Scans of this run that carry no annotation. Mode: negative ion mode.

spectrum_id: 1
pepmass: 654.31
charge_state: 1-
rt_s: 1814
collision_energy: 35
MZ: [222.22,240.13,337.08,355.33,408.14,452.29,453.29,470.38,503.49,522.30,539.45,618.39,636.40,637.38]
rel_int: [41,122,49,90,31,108,31,460,73,36,380,58,999,174]

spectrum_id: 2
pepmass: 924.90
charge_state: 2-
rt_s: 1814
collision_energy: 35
MZ: [757.85,758.63,765.01,770.85,779.92,780.65,894.79,903.46,904.06,916.61,1559.77,1560.68,1561.65,1562.68]
rel_int: [192,104,52,26,999,319,100,49,37,191,53,212,104,30]

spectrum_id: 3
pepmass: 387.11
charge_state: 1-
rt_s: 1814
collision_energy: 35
MZ: [160.90,241.18,341.12,369.08]
rel_int: [20,10,999,17]

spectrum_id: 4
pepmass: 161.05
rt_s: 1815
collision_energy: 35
MZ: [58.90,70.94,72.98,82.98,84.96,88.86,96.87,98.99,100.98,112.89,124.96,130.99,132.93,143.00]
rel_int: [48,44,41,52,72,999,162,36,122,164,28,340,43,106]

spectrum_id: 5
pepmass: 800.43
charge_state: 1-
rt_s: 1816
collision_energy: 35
MZ: [242.21,250.24,259.09,352.27,356.28,484.36,502.33,548.50,557.38,601.43,650.53,693.75,694.54,782.55]
rel_int: [83,62,69,56,244,66,999,87,155,47,38,29,83,186]

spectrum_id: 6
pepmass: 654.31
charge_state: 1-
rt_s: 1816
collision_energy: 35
MZ: [222.12,240.23,337.28,355.19,452.35,453.23,470.30,503.19,521.40,522.36,539.38,618.34,636.39,637.41]
rel_int: [59,145,62,69,87,30,611,34,38,66,386,69,999,237]

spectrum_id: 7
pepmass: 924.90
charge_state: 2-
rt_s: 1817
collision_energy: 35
MZ: [757.86,758.63,765.29,771.34,780.22,781.05,894.85,895.53,903.80,916.71,1559.80,1560.62,1561.66,1562.73]
rel_int: [96,138,43,44,999,100,110,34,53,159,32,92,154,34]

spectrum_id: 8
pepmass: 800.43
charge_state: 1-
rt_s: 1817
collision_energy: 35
MZ: [242.14,259.23,352.38,356.34,484.33,502.33,503.40,548.54,557.40,558.55,694.54,739.44,782.44,783.49]
rel_int: [86,62,53,220,64,999,245,87,221,70,82,58,159,78]

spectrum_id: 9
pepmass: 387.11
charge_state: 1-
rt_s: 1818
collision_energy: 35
MZ: [161.02,341.16,369.29]
rel_int: [11,999,41]

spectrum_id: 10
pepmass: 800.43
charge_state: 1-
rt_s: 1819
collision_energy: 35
MZ: [242.18,250.22,259.13,352.25,356.18,484.37,502.42,548.50,557.40,601.47,676.51,694.55,739.52,782.44]
rel_int: [90,40,81,35,225,65,999,91,169,27,26,57,37,139]

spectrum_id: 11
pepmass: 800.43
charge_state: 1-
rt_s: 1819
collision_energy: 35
MZ: [242.12,250.20,259.15,352.17,356.20,484.32,502.33,503.38,548.55,557.40,558.37,694.50,782.47,783.54]
rel_int: [107,51,84,62,193,52,999,217,61,142,46,82,153,54]

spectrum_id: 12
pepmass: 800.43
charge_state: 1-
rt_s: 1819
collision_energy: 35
MZ: [242.06,259.22,356.22,357.29,502.35,503.30,504.30,549.51,557.55,558.44,559.56,602.22,740.51,783.47]
rel_int: [101,56,191,186,482,999,167,66,93,260,56,71,59,313]

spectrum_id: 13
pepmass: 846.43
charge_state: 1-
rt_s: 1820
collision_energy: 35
MZ: [347.24,387.63,569.58,656.64,686.26,687.50,734.26,747.06,751.39,797.02,801.80,816.60,827.39,828.46]
rel_int: [591,373,363,598,282,999,534,742,480,905,398,427,353,543]

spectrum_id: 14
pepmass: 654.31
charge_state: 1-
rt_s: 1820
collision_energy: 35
MZ: [224.24,240.27,337.26,356.30,452.41,453.32,470.29,471.36,523.07,539.41,540.40,636.50,637.42,638.42]
rel_int: [53,113,49,58,115,106,599,469,94,302,261,617,999,131]

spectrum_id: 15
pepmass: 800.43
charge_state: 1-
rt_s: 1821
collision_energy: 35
MZ: [242.20,250.24,259.15,352.20,356.32,484.29,502.33,548.54,557.46,601.42,672.49,694.53,739.64,782.52]
rel_int: [80,55,74,78,242,60,999,81,224,29,25,76,43,139]

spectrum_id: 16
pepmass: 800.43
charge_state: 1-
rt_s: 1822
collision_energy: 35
MZ: [242.10,250.20,259.22,356.23,357.25,502.34,503.47,548.47,557.43,558.51,601.41,694.47,782.47,783.47]
rel_int: [95,57,102,220,53,999,258,83,192,55,61,63,162,64]

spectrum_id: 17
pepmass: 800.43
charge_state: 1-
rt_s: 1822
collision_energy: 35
MZ: [242.19,243.25,259.20,356.23,357.36,502.36,503.38,504.43,549.56,557.39,558.34,695.45,740.52,783.49]
rel_int: [105,70,82,172,163,636,999,219,100,105,228,93,68,277]

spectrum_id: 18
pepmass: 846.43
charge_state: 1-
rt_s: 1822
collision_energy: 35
MZ: [594.62,635.72,655.35,684.27,687.62,718.31,731.39,748.08,755.58,801.57,802.89,804.55,805.76,828.69]
rel_int: [229,211,382,217,177,255,198,120,292,309,349,145,132,999]

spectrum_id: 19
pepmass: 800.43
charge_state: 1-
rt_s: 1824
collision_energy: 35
MZ: [242.07,259.20,356.27,357.24,485.36,502.32,503.34,504.34,549.40,557.39,558.43,740.32,783.56,784.56]
rel_int: [158,79,193,204,81,672,999,252,109,113,233,130,252,83]

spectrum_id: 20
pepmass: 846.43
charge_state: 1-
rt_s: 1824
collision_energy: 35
MZ: [557.96,630.54,647.58,653.47,655.98,700.99,726.53,755.61,784.49,801.61,802.55,811.12,827.32,828.39]
rel_int: [398,420,403,250,999,345,758,533,218,388,331,830,288,260]

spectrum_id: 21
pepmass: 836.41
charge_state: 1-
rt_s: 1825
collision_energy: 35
MZ: [560.72,589.78,614.45,639.60,656.46,674.43,707.47,746.49,763.34,800.43,801.10,806.00,817.37,818.24]
rel_int: [64,96,163,60,137,999,213,134,104,93,77,53,87,258]

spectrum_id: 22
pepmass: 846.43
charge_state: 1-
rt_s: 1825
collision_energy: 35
MZ: [441.60,590.14,687.07,706.11,731.31,748.35,765.86,767.07,802.32,811.52,814.76,829.18,829.99,839.12]
rel_int: [739,475,281,302,332,363,370,286,555,999,385,571,597,832]

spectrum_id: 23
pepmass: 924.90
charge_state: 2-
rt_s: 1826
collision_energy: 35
MZ: [290.22,742.77,748.57,757.60,764.59,770.58,779.59,885.46,894.18,901.27,903.20,916.08,1559.62,1560.71]
rel_int: [29,46,28,268,48,36,999,32,129,30,66,91,193,107]

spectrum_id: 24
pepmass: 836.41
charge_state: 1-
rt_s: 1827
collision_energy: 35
MZ: [277.99,289.88,613.59,674.56,716.58,726.88,728.30,745.74,746.76,758.00,771.43,778.91,790.76,814.30]
rel_int: [246,233,503,999,247,682,483,651,229,713,239,338,239,335]

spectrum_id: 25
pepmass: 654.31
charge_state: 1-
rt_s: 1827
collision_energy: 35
MZ: [240.27,337.25,355.39,452.27,453.29,470.30,471.37,522.26,539.34,540.47,618.37,636.39,637.40,638.37]
rel_int: [90,86,60,60,63,637,249,60,400,175,69,959,999,130]

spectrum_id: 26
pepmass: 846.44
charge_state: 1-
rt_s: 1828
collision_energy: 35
MZ: [687.38,697.82,731.73,737.53,739.69,766.25,781.45,784.48,801.52,802.56,821.35,828.47,829.65,830.76]
rel_int: [255,480,564,394,572,822,999,328,287,245,693,877,448,228]

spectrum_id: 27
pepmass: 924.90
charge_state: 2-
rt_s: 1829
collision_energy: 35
MZ: [290.18,742.47,757.39,764.55,770.55,779.47,885.46,894.00,901.03,903.11,915.96,1268.54,1559.62,1560.77]
rel_int: [17,29,218,36,36,999,23,136,17,49,65,32,307,45]

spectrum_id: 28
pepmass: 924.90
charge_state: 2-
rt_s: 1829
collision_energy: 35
MZ: [290.13,742.70,757.69,764.47,770.82,779.63,885.42,894.23,902.98,903.59,907.26,916.18,1559.64,1560.70]
rel_int: [27,35,254,26,28,999,32,112,25,49,23,136,187,98]

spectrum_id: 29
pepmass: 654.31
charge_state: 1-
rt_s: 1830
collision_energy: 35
MZ: [240.25,241.21,355.38,452.34,453.35,470.41,471.36,522.44,539.44,540.34,625.42,636.54,637.42,638.44]
rel_int: [138,59,52,63,81,459,424,68,217,258,49,700,999,189]

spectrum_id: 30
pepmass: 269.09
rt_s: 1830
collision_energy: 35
MZ: [88.86,142.91,161.07,179.02,191.27,195.26,207.16,209.16,223.16,225.12,239.01,240.07,241.21,251.20]
rel_int: [325,19,47,999,22,26,35,30,78,79,26,19,54,82]

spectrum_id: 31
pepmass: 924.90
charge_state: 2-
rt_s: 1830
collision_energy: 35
MZ: [757.58,758.45,759.11,766.11,779.85,780.79,781.59,895.60,904.55,917.34,1560.73,1561.76,1562.68,1563.73]
rel_int: [33,63,158,34,111,999,152,139,62,130,46,127,136,45]

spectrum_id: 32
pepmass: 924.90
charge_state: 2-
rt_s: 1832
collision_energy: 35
MZ: [290.15,742.39,757.40,764.46,770.48,779.48,885.50,894.10,903.03,907.17,916.10,1268.46,1559.60,1560.71]
rel_int: [28,36,186,42,19,999,26,116,70,21,52,26,296,32]

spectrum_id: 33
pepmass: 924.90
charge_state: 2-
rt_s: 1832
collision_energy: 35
MZ: [290.23,742.64,757.64,764.37,770.71,779.61,885.48,894.26,901.20,903.19,907.14,916.11,1559.61,1560.62]
rel_int: [22,29,238,31,27,999,25,128,25,69,20,98,185,109]

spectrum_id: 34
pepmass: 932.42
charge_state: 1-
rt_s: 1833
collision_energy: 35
MZ: [759.40,844.35,870.53,888.39]
rel_int: [19,96,11,999]

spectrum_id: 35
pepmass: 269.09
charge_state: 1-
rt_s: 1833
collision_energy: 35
MZ: [88.84,125.06,142.91,160.86,179.01,205.37,207.03,209.05,211.22,223.08,225.07,239.03,251.15,254.12]
rel_int: [395,28,27,49,999,28,29,41,30,78,170,54,105,22]

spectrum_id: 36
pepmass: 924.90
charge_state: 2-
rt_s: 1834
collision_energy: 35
MZ: [742.49,748.37,757.43,758.05,764.43,770.49,779.45,885.49,894.00,903.10,915.95,1268.51,1559.64,1560.75]
rel_int: [31,20,201,24,41,37,999,41,146,69,47,36,237,40]

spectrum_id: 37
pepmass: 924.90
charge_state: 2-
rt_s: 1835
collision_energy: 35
MZ: [742.66,757.63,758.56,764.66,770.62,779.64,780.47,894.25,902.85,903.71,916.11,1559.63,1560.66,1561.66]
rel_int: [32,186,32,36,29,999,111,81,36,38,115,162,112,30]

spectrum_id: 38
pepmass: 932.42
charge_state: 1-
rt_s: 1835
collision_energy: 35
MZ: [759.48,844.43,870.44,888.41]
rel_int: [14,94,15,999]

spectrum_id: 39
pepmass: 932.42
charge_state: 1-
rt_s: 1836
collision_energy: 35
MZ: [759.34,760.38,787.51,844.51,845.54,871.62,888.44,889.45,890.13]
rel_int: [12,15,13,39,74,23,566,999,17]

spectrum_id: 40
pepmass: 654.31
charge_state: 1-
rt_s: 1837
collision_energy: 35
MZ: [222.06,240.18,337.14,355.29,452.31,470.40,503.38,521.53,522.19,539.45,606.48,618.32,636.37,637.32]
rel_int: [36,85,68,116,91,472,33,27,26,398,28,66,999,194]

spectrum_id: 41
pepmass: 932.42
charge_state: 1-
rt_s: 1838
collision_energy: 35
MZ: [759.33,844.45,870.46,888.42,913.79,914.66]
rel_int: [26,100,20,999,10,12]

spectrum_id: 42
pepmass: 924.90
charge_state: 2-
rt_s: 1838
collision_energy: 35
MZ: [742.74,757.68,758.47,764.84,779.65,780.44,885.46,894.28,895.11,903.18,916.20,1559.66,1560.70,1561.67]
rel_int: [26,237,54,44,999,215,25,100,38,47,122,148,126,53]

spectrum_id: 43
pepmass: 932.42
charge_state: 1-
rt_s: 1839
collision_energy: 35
MZ: [715.61,759.44,760.45,787.49,844.45,845.50,871.47,888.43,889.48,914.71,915.48]
rel_int: [11,17,17,20,60,96,13,590,999,23,10]

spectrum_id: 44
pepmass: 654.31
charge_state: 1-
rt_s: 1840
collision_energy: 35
MZ: [222.18,240.22,337.12,355.38,452.30,470.33,503.41,521.26,522.33,539.43,618.39,624.40,636.37,637.31]
rel_int: [38,97,51,91,83,536,27,20,42,311,73,28,999,174]

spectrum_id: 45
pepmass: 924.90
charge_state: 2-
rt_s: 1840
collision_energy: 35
MZ: [757.70,758.51,764.65,770.41,779.68,780.48,893.92,894.52,903.35,916.21,1268.69,1559.64,1560.66,1561.82]
rel_int: [195,31,29,23,999,128,28,39,50,102,25,147,143,40]

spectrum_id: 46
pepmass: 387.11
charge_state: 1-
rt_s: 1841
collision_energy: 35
MZ: [341.16,368.94]
rel_int: [999,10]

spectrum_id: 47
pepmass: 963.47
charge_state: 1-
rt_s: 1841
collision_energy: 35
MZ: [639.53,681.55,723.54,765.56,781.37,783.53,801.55,810.68,873.44,927.54,933.64,940.93,941.91,945.57]
rel_int: [359,116,154,347,21,999,33,51,34,19,19,31,31,79]

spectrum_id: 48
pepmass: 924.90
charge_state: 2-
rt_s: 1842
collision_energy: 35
MZ: [758.24,759.04,765.00,779.86,780.56,866.83,894.98,903.80,908.17,916.86,1559.56,1560.58,1561.62,1562.71]
rel_int: [261,25,65,614,999,35,141,69,43,142,32,147,307,32]

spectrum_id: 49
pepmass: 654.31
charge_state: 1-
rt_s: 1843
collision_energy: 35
MZ: [222.20,240.15,337.14,355.32,393.29,452.32,470.33,503.38,522.40,539.43,618.40,624.42,636.37,637.39]
rel_int: [53,87,68,59,33,82,526,36,40,377,46,39,999,158]

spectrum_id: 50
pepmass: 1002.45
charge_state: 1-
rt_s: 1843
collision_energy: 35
MZ: [409.20,660.23,678.42,702.35,720.40,733.35,744.70,786.04,804.40,822.26,875.55,966.68,971.13,984.46]
rel_int: [18,34,59,34,58,26,12,17,104,46,13,17,15,999]

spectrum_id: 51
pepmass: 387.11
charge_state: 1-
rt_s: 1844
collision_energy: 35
MZ: [160.99,341.24,369.31]
rel_int: [14,999,25]

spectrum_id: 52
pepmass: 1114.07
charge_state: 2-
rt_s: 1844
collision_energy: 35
MZ: [942.97,943.64,952.30,964.27,973.24,993.25,994.06,1006.20,1015.03,1015.63,1024.25,1033.07,1083.40,1980.31]
rel_int: [293,218,656,127,235,163,122,208,744,377,999,296,133,432]

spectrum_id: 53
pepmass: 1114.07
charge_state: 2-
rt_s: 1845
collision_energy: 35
MZ: [943.02,952.09,964.00,973.08,975.01,984.06,985.16,992.97,1006.33,1015.09,1024.17,1033.02,1054.00,1954.13]
rel_int: [306,926,259,316,102,130,108,116,230,999,817,379,191,206]

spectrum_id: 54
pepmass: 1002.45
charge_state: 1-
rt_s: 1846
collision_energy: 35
MZ: [409.27,493.35,535.43,553.27,660.37,678.48,702.32,720.43,733.59,786.38,804.44,822.18,984.44]
rel_int: [13,18,12,11,52,82,24,46,31,46,105,51,999]

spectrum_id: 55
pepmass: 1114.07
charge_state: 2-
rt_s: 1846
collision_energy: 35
MZ: [943.22,952.22,964.34,973.24,975.37,984.22,985.10,988.38,993.64,1006.26,1015.32,1024.28,1033.29,1069.28]
rel_int: [373,707,168,130,70,83,113,71,173,178,999,819,396,98]

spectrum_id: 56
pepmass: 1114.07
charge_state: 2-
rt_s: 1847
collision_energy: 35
MZ: [943.41,952.34,953.23,963.92,973.39,985.26,993.46,1006.44,1015.37,1016.21,1024.37,1025.15,1033.11,1033.79]
rel_int: [403,753,139,158,241,167,179,221,999,250,820,218,250,234]

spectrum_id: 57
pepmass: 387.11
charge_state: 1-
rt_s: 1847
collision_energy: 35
MZ: [161.00,341.16,369.29]
rel_int: [19,999,44]

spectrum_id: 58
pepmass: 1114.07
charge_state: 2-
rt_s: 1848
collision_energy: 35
MZ: [943.08,952.13,964.13,973.10,985.11,993.17,1002.04,1006.02,1015.03,1024.20,1033.05,1054.16,1069.23,1096.29]
rel_int: [312,498,113,187,141,141,90,235,999,768,348,101,98,177]

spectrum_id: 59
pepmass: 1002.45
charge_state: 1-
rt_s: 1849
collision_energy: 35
MZ: [493.50,535.53,553.25,660.37,678.49,702.50,720.53,733.39,786.44,804.34,814.40,822.42,966.39,984.43]
rel_int: [32,21,11,125,155,74,86,33,44,237,12,156,13,999]

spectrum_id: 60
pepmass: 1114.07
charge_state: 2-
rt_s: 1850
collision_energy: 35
MZ: [943.29,952.31,964.05,973.24,984.41,988.25,993.30,1005.97,1006.62,1015.28,1024.31,1033.28,1083.12,1096.21]
rel_int: [406,617,152,165,110,109,250,103,114,999,871,530,114,116]

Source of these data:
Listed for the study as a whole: food metagenome, blank sample
Mass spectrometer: LTQ-FT (Thermo Fisher Scientific)
Sample: food: Lactic acid bacteria beverages; organism: food metagenome
Study: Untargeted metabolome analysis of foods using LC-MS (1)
